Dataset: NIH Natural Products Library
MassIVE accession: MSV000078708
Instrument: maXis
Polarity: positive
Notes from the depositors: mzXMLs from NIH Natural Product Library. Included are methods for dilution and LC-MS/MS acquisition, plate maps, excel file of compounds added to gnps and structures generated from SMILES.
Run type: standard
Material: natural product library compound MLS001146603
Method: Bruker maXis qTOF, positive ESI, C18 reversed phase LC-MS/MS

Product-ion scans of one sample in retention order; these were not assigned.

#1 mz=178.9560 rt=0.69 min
101.0029	100
101.9485	13
102.0088	32
152.9584	28

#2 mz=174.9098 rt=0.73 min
107.0036	85
138.9613	54
146.0119	85
150.9494	80
156.9773	64
165.9441	100

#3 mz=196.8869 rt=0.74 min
106.9912	49
126.9282	36
151.0032	57
152.9932	63
156.9598	69
174.9745	100

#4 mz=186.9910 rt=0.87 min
100.9633	39
115.0575	39
116.9302	100
117.9511	29
126.9708	59
128.9769	32
133.9790	28
142.9998	34
160.0997	31
168.8151	44

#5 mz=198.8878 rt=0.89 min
120.9375	31
122.9507	62
131.9731	36
134.9391	37
138.9449	52
138.9660	28
139.9555	42
156.9633	100
168.9212	43
188.9744	34

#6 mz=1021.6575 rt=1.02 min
328.8746	4
395.9687	38
605.1130	22
646.7140	15
673.2697	8
744.1774	29
744.8834	37
943.9947	100
944.9923	19
994.0216	18

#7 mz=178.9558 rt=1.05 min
98.9585	37
100.0802	28
101.0032	100
120.9920	39

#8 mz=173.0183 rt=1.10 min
112.9874	100
135.9441	54
160.5683	10
165.7402	10

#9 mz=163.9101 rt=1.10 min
108.4930	100
134.9828	25
152.9659	30

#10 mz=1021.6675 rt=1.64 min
354.8190	59
570.7609	29
619.8434	52
806.5992	38
828.4335	38
860.7824	36
943.9394	29
943.9888	100
944.9311	36
944.9923	58

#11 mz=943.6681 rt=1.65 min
353.2619	100
463.7325	54
541.8981	63
662.8167	9
675.7764	43
749.7145	15
750.9302	28
824.2701	30

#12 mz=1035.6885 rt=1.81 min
135.0059	31
321.9954	45
706.9005	55
766.5873	29
797.7397	100
804.9964	26
806.9457	36
841.7785	24
911.7219	16
944.0156	31

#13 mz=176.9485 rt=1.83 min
106.9871	60
120.9426	63
133.9789	100
149.9508	85
156.9697	63
173.9450	8

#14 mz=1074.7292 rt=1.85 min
123.9390	22
150.0630	24
154.0959	100
157.0456	22
157.0850	33
177.0430	25
596.7653	22
824.6133	23
850.6311	22
893.8127	24

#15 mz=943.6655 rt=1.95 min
425.4888	100
504.7244	60
612.9166	49
618.1061	70
618.8237	60
637.9112	77
648.7189	74
682.7679	47
724.6734	95
826.0644	74

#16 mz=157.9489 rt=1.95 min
115.9684	45
133.9780	100
143.0590	46
143.1304	13

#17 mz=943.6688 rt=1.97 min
493.1046	62
533.7607	65
619.6861	67
731.7958	100
740.8093	44
766.5983	40
780.2307	40
821.7064	88
895.6993	58
917.0419	42

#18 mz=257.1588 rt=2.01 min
98.9822	25
119.1644	11
217.3738	11
219.9224	100
244.8591	42

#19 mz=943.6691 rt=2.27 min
235.1105	12
237.2010	12
424.3527	80
431.8804	12
536.8505	72
620.8211	80
632.6595	48
648.9374	100
664.0827	88
762.6962	62

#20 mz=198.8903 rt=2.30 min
122.9461	27
138.9634	32
152.9450	43
156.9621	100
174.9701	37
184.2327	11

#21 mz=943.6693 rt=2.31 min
107.9650	74
429.4105	35
444.7932	100
624.7200	91
673.0678	42
680.1499	65
695.6793	84
743.1403	93
768.6053	58
777.8198	42

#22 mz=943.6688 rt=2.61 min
332.9256	84
377.8286	76
483.7664	100
484.8176	60
717.5870	98
763.5209	88
806.6572	62
833.9491	100
881.0707	56
922.2867	58

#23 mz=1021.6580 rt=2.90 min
157.0869	71
208.1026	31
518.8264	32
617.6765	41
632.6899	54
652.6542	30
737.8764	44
944.0021	100
945.0440	55
945.4595	47

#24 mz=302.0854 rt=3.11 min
112.0725	28
114.9763	28
171.1035	29
171.1496	100
172.1595	20
175.9246	28
192.9346	23
193.0535	29
224.1695	32
254.1967	44

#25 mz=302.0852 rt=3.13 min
111.0949	25
112.0757	100
139.0834	20
169.9704	20
171.1464	46
172.1570	26
187.0505	20
198.1557	23
213.0385	20
254.1965	19

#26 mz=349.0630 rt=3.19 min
191.0785	100
236.2442	9
237.8437	9
239.8985	68
262.9295	43
345.2689	68

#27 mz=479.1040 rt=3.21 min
109.0805	65
112.0732	50
121.0665	100
121.8672	48
182.9734	57
183.1592	48
234.9002	53
256.9899	52
368.0703	52
431.2935	59

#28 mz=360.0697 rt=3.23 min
104.0545	80
112.0728	100
158.0965	37
192.9983	63
209.1176	46
229.1561	77
239.0396	47
240.1636	41
313.1822	36
315.0729	34

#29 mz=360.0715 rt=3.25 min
112.0764	100
134.8535	40
137.1000	47
205.2216	29
226.0957	30
229.1497	71
229.1976	42
234.8698	28
237.0803	31
312.2037	29

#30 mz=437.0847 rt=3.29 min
226.9434	100
229.0591	63
234.8820	63
259.0072	60
266.9955	51
300.8619	56
331.4026	79
337.8941	66
349.8478	37
417.8594	51

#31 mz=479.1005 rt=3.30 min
107.9610	28
121.0650	100
183.1539	28
217.0749	28
239.0363	26
243.8763	25
258.8471	25
330.3889	33
426.0276	23
431.2607	27

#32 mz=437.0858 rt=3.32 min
119.0170	76
137.0302	98
160.0670	74
234.9706	67
291.1277	100
293.8200	61
297.9453	82
320.9504	69
340.9046	88
357.2238	61

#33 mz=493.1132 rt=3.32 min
121.0669	28
167.1235	22
194.0893	23
232.7974	23
238.1511	27
266.1861	57
295.1725	19
320.8934	19
431.2639	100
432.2671	34

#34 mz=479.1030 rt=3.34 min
112.0705	25
121.0631	100
121.0863	28
130.9963	21
166.0851	21
237.1661	34
254.8696	21
342.1897	21
352.8883	22
421.1369	23

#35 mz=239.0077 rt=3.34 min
112.9663	18
120.0483	27
121.0644	100
122.0705	34
160.9091	36
176.9769	34

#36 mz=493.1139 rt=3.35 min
140.0900	49
166.1133	35
167.1178	47
238.1585	44
267.1841	40
268.8230	40
302.8641	44
339.2125	40
363.7988	45
431.2484	100

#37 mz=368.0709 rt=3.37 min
106.0280	46
110.0932	54
121.0657	100
127.0337	44
156.0884	54
175.1469	53
197.9710	43
283.9327	54
287.0265	56
299.2281	41

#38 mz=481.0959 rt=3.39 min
112.0768	42
121.0649	100
183.1516	29
190.9909	32
211.1412	54
224.1133	29
237.0102	29
242.1331	38
266.1738	29
294.1991	29

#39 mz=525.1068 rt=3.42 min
115.0491	100
120.9946	54
168.8696	57
190.1612	61
260.0369	79
319.8819	49
431.8775	69
432.1588	55
475.9421	67
523.2799	66

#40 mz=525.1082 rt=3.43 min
172.1101	100
194.9582	62
230.8913	64
301.6775	84
322.8788	70
341.8240	80
371.1204	79
377.8527	93
392.8428	64
505.4238	80

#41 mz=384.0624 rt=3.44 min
112.9918	13
121.0663	100
155.1220	29
161.0607	38
171.9352	25
202.9870	27
215.0069	13
216.9520	22
234.9402	29
252.8909	18

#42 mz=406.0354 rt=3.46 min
136.0556	47
153.0916	39
204.8739	41
228.0871	51
263.8340	41
277.8185	40
315.1560	44
337.9525	51
342.1812	100
343.2012	66

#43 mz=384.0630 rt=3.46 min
110.0956	28
121.0140	31
121.0658	100
142.8355	41
145.8676	31
155.1173	31
207.1077	24
219.1142	31
246.8972	26
359.2538	26

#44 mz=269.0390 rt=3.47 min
121.0638	100
144.9939	30
182.0700	21
194.0614	45
236.0363	26

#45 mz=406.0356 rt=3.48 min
121.0666	34
150.0508	26
151.0850	25
243.1215	25
250.8660	26
259.1335	24
259.1545	27
329.1672	25
342.1793	100
343.1811	26

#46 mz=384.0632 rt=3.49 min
95.0870	28
110.0961	31
121.0656	69
122.0716	26
155.1132	100
156.1330	44
219.1195	33
221.9609	27
246.0411	30
290.8932	34

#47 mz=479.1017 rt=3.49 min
104.0534	31
112.0755	100
121.0659	97
122.0716	40
135.0824	32
211.1430	47
242.1016	35
348.2213	46
349.2189	33
413.2301	34

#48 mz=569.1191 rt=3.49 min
137.9262	91
270.9547	55
307.8757	100
319.9276	83
378.7271	36
437.0665	79
442.4044	40
511.1532	60
521.9140	62
566.4241	53

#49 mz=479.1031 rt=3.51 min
112.0768	43
121.0656	100
122.0725	25
183.1524	40
237.1047	24
238.1622	26
271.8662	23
342.1905	48
348.2236	25
463.2314	35

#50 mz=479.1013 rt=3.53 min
112.0757	57
121.0650	100
121.1036	18
156.0830	17
181.1417	19
183.1472	16
211.1389	16
212.1481	17
222.9074	16
266.1895	18

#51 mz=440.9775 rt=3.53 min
137.0415	19
152.0956	20
155.0801	15
163.0374	33
178.0265	33
193.0470	100
194.0555	19
305.9156	22
313.8616	16
333.1542	18

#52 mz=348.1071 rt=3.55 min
101.0062	30
112.0760	90
113.0778	56
114.0858	17
121.0654	100
125.0737	20
177.8991	18
246.9688	17
305.8531	24
319.8310	18

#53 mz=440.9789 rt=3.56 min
137.0182	12
150.0338	12
152.0441	12
158.9280	13
163.0669	16
193.0493	100
194.0515	13
245.9096	12
314.2073	11
368.8721	10

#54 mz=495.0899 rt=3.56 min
121.0619	100
160.0893	34
167.1185	36
264.1700	42
266.1436	34
294.1758	70
348.2252	44
431.2629	86
432.2633	61
432.2980	62

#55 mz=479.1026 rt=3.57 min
112.0771	45
121.0655	100
122.0673	37
181.1395	30
183.1469	21
211.1493	29
212.1465	23
266.1874	41
348.2241	31
431.2646	39

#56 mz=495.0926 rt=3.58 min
121.0648	100
160.0837	22
238.1566	18
266.1880	37
267.1916	18
294.1807	26
349.2241	21
358.1787	18
431.2630	87
432.2672	43

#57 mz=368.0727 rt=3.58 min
110.0910	19
121.0643	83
123.0676	17
158.1000	100
173.0747	25
203.1257	26
216.0908	30
301.0208	25
318.8606	19
361.8048	18

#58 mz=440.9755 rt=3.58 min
121.0253	12
135.0436	21
137.0674	13
163.0230	14
163.0375	12
178.0322	14
193.0497	100
194.0420	19
195.0553	12
389.0411	13

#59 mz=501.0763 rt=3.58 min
104.0554	100
121.0666	74
161.0833	62
209.9530	64
219.9610	68
266.1863	83
301.9192	95
406.0040	64
421.8192	65
481.9303	62

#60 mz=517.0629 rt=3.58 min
300.1305	33
313.1491	36
368.1954	47
370.2081	38
421.8928	33
427.2075	37
453.2472	100
453.6606	47
454.2542	63
508.7757	33

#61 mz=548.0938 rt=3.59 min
119.1124	29
121.0644	100
123.0963	27
187.0368	34
268.9521	31
284.1136	32
291.9294	36
425.8510	34
465.8870	30
494.0381	29

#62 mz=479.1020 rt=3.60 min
102.9559	10
104.0487	9
112.0773	51
121.0650	100
122.0681	28
197.1735	11
266.1859	11
266.2707	9
348.2265	32
431.2666	12

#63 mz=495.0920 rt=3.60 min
112.0773	32
121.0660	100
139.0997	22
160.0838	29
238.1560	31
266.1849	41
294.1772	24
323.1468	27
431.2657	74
432.2787	24

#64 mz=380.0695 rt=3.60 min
110.1370	11
111.9764	10
112.0743	13
119.0429	10
121.0655	100
122.0686	13
161.1010	11
249.0944	10
249.1582	53
291.1275	11

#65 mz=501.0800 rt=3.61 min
159.0787	53
160.0909	100
161.0900	53
174.0134	38
193.0506	42
229.1032	52
231.1271	45
341.8527	39
368.8575	42
447.4127	43

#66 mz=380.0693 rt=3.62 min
104.0524	6
112.0761	25
114.0901	5
121.0651	100
122.0681	6
174.8623	5
249.1588	27
250.1613	4
332.1986	8
342.9908	4

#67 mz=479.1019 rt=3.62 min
112.0762	28
121.0653	100
183.1509	26
184.1544	12
211.1458	31
266.1800	17
293.1785	12
348.2304	30
431.2667	27
432.2736	11

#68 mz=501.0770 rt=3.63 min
103.9965	30
121.0621	29
140.9602	33
159.0822	41
160.0856	100
161.0831	38
229.0985	60
242.1145	31
281.2256	32
323.8445	30

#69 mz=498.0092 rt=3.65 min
121.0687	22
135.0036	14
142.0753	16
143.0919	14
159.0812	19
160.0875	100
161.0881	18
170.9628	13
275.1013	14
327.1586	16

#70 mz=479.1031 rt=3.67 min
102.0387	9
112.0766	36
121.0650	100
122.0687	10
185.0754	9
211.1444	14
213.0687	7
284.1421	13
348.2272	20
477.2549	7

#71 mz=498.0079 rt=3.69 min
119.0597	12
146.0298	9
159.0788	12
160.0873	100
161.0895	10
198.1046	12
229.0941	12
231.0999	6
241.1111	18
434.1769	12

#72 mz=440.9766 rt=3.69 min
133.0253	5
137.0628	6
149.0231	8
150.0338	5
163.0418	11
165.0213	5
166.0595	5
193.0505	100
194.0535	19
312.0823	7

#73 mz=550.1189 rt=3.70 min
121.0651	100
130.9986	37
140.0709	73
147.0841	35
171.1062	47
196.1688	38
255.1906	40
282.1765	53
282.2181	37
419.2695	46

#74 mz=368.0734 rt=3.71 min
104.0534	7
106.0510	7
121.0660	100
122.0693	19
127.0861	6
132.0481	6
158.1011	31
203.1235	16
268.0403	6
342.9800	6

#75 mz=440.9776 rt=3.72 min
121.0654	16
135.0445	9
137.0231	8
150.0303	8
163.0416	8
178.0281	10
193.0498	100
194.0525	10
195.0529	14
203.0870	12

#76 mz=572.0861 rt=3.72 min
238.8917	91
280.1255	78
288.9886	100
321.1463	87
335.1339	85
366.9601	80
368.2003	78
407.2253	82
408.2046	78
534.7964	80

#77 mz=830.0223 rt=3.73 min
220.0909	30
299.0867	31
390.1843	100
391.1860	45
461.2119	65
463.1090	85
464.1078	40
465.1162	34
551.8353	30
622.8070	32

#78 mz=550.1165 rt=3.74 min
121.0641	100
140.0693	16
183.1141	68
184.1169	15
254.1863	26
282.1801	51
308.1926	11
385.2242	18
419.2654	31
420.2691	19

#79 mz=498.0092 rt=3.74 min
146.0311	6
159.0770	12
160.0870	100
161.0913	9
174.0172	7
193.0486	7
229.0969	18
241.1089	24
242.1128	9
293.0969	14

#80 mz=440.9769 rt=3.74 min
121.0647	6
137.0192	7
138.1670	5
149.0263	8
150.0313	11
163.0406	19
193.0506	100
194.0549	18
203.0802	5
313.0939	6

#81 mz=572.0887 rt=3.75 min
114.0989	67
274.0463	62
313.1458	58
384.1845	77
390.1892	100
391.1873	56
407.1918	69
413.8737	60
416.7981	69
559.3176	56

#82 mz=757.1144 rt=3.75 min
100.1083	20
107.9692	22
224.9031	21
257.8841	19
377.2876	32
390.1830	100
390.2313	19
463.0865	19
507.4565	20
651.7702	28

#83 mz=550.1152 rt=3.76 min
112.0772	22
121.0652	68
140.0684	25
171.1121	21
183.1119	74
266.1569	18
282.1812	100
308.1943	26
337.2206	18
419.2607	35

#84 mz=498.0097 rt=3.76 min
121.0651	8
158.0734	6
159.0798	15
160.0871	100
161.0896	20
229.0993	17
241.1093	27
242.0737	6
275.0986	6
434.1720	7

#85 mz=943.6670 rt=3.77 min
139.9154	36
335.0829	46
336.1549	43
398.1858	40
429.5224	37
463.1122	45
501.2486	100
502.2556	50
502.8224	40
659.1484	39

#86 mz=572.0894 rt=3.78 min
135.0037	59
144.9268	79
193.0452	89
287.9981	46
300.1856	46
313.1644	56
342.1623	100
395.8817	52
399.0004	77
553.1592	72

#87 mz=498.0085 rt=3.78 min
146.0634	7
158.0682	6
159.0794	13
160.0879	100
161.0882	23
186.0915	7
193.0491	8
229.0973	29
241.1079	28
293.0949	9

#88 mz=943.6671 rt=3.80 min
363.2831	17
463.1143	26
464.1021	22
501.2455	100
502.2613	41
504.2620	18
540.7833	20
648.0368	16
679.1450	17
710.1017	16

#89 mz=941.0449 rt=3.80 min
160.0872	19
281.1428	24
375.8243	21
396.7698	21
449.7991	19
463.1031	18
501.2504	100
502.2529	92
647.6467	18
648.1179	18

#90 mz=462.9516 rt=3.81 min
121.0693	100
133.0226	41
140.0028	34
149.0313	39
160.0898	39
186.9310	32
193.0506	82
365.1026	34
432.8997	45
437.9873	35

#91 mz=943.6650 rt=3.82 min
336.1664	8
369.7033	8
463.1143	10
464.1109	12
487.0346	8
500.7191	8
501.2519	100
502.2478	47
503.2464	10
792.8980	9

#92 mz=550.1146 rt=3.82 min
112.0735	33
121.0657	100
163.1234	21
203.1204	29
254.1790	24
272.9245	21
309.1802	21
344.8815	22
419.2729	21
533.2934	43

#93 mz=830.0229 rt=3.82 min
263.0721	6
371.4312	6
390.1820	100
391.1852	37
392.1883	6
392.1929	8
463.1106	44
464.1128	10
479.2695	6
501.2438	8

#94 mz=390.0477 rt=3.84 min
112.0796	84
121.0600	98
126.0350	67
138.0150	63
149.0255	65
150.0898	81
160.0895	96
192.0648	84
231.0967	100
261.9012	70

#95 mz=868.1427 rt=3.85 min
390.1805	4
501.2492	100
502.2520	33
503.2517	16

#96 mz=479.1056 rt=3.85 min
112.0767	56
121.0661	100
122.0686	13
183.1492	15
211.1441	16
237.1584	5
266.1843	6
314.1886	5
348.2263	10
431.2654	5

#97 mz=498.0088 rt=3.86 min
121.0651	7
159.0802	19
160.0869	100
161.0888	9
174.0230	8
198.1032	7
229.0997	26
241.1067	17
269.0941	6
275.1023	7

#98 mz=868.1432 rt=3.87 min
211.1339	6
347.9588	6
377.0514	6
390.1810	11
403.0493	5
433.2422	6
501.2484	100
502.2538	27
503.2422	17
527.0549	6

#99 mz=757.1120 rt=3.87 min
259.0806	20
271.1642	18
319.6853	25
390.1815	100
391.1816	53
463.0913	18
504.2689	21
608.2598	20
660.0371	19
732.1566	20

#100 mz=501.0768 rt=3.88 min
119.0614	14
121.0630	25
134.0640	14
142.0681	15
159.0799	19
160.0865	100
161.0889	27
178.0319	16
241.1103	18
339.2452	16

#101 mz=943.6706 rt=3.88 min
301.1447	13
463.1123	15
464.1272	14
494.0860	15
501.2486	100
501.3100	14
502.2554	32
531.9964	15
629.2250	16
754.8564	17

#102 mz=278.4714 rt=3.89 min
121.0670	100
135.0429	54
136.0439	45
136.9950	36
137.0229	46
140.0165	53
171.0330	56
176.9236	40
193.0455	79
224.8849	42

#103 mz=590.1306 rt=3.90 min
112.0776	71
113.0762	28
121.0652	64
137.0789	27
181.7854	27
294.2177	35
295.2336	28
322.2171	38
459.2994	100
460.2950	38

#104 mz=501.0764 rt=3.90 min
121.0657	71
160.0882	100
193.0525	88
205.9292	46
229.0956	67
276.1059	40
292.8651	37
305.9195	43
417.4035	39
463.0981	53

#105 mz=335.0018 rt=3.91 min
118.0523	9
119.0618	12
121.0634	9
134.0802	10
158.0787	11
159.0794	10
160.0866	100
161.0936	19
162.0926	9
317.8660	10

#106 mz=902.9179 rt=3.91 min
134.9990	17
267.9424	19
273.1013	19
398.7894	16
440.8147	19
463.0470	16
463.1122	100
464.1180	45
479.0722	18
625.7006	16

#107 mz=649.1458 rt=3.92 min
121.0643	100
122.0672	32
135.1609	27
227.1021	27
314.1864	41
342.1919	36
407.2560	27
463.1213	36
467.2837	27
484.2939	33

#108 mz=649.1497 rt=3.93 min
112.0766	56
121.0658	100
143.1179	38
171.1124	46
183.1497	56
211.1455	65
342.1662	43
342.1908	42
484.2945	54
512.2912	59

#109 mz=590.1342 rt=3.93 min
110.1475	64
112.0713	89
121.0653	100
133.0880	64
183.1163	53
348.2292	89
413.4895	54
459.2974	94
460.3044	59
490.8232	49

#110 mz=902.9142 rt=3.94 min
251.1152	19
419.1096	19
458.3700	20
463.1135	100
464.1186	36
466.3556	22
467.2457	21
490.8276	21
515.7626	21
749.0237	19

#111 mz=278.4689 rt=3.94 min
110.0306	48
121.0636	51
121.9938	75
128.9656	51
140.0033	75
145.9927	47
193.0494	51
194.0532	100
211.8579	54
263.0460	60

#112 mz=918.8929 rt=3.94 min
321.9203	46
397.1582	38
433.9347	62
463.1100	86
479.0827	38
519.8703	38
576.7020	40
677.9762	100
789.9857	93
790.0560	60

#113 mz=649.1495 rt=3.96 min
121.0677	100
171.1192	58
225.1063	56
312.0995	54
373.8936	51
381.2555	61
381.2771	62
463.1098	74
464.1019	67
482.3207	56

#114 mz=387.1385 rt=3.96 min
108.0996	39
150.9323	31
179.1174	31
179.1654	24
193.0453	26
196.1290	30
205.1306	100
206.1380	25
276.8674	28
288.8873	34

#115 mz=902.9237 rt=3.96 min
244.9997	12
313.0942	12
347.8852	11
398.1504	12
462.2686	10
463.1095	100
464.1125	26
716.6131	10
741.7263	11
784.8030	13

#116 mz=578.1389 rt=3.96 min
112.0747	52
121.0670	100
122.0708	28
123.0721	27
237.1601	27
301.1476	60
302.1630	29
405.7516	33
463.1156	41
497.1043	29

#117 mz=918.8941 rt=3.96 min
166.0283	29
463.1054	39
465.1658	29
479.0888	100
565.9592	59
565.9908	33
566.3724	38
566.9741	38
677.9744	46
789.9965	41

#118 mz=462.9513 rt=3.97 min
106.0279	65
121.0622	100
133.0682	76
145.0179	63
158.0963	63
200.0794	63
305.0431	61
312.0824	77
314.1020	72
341.4080	83
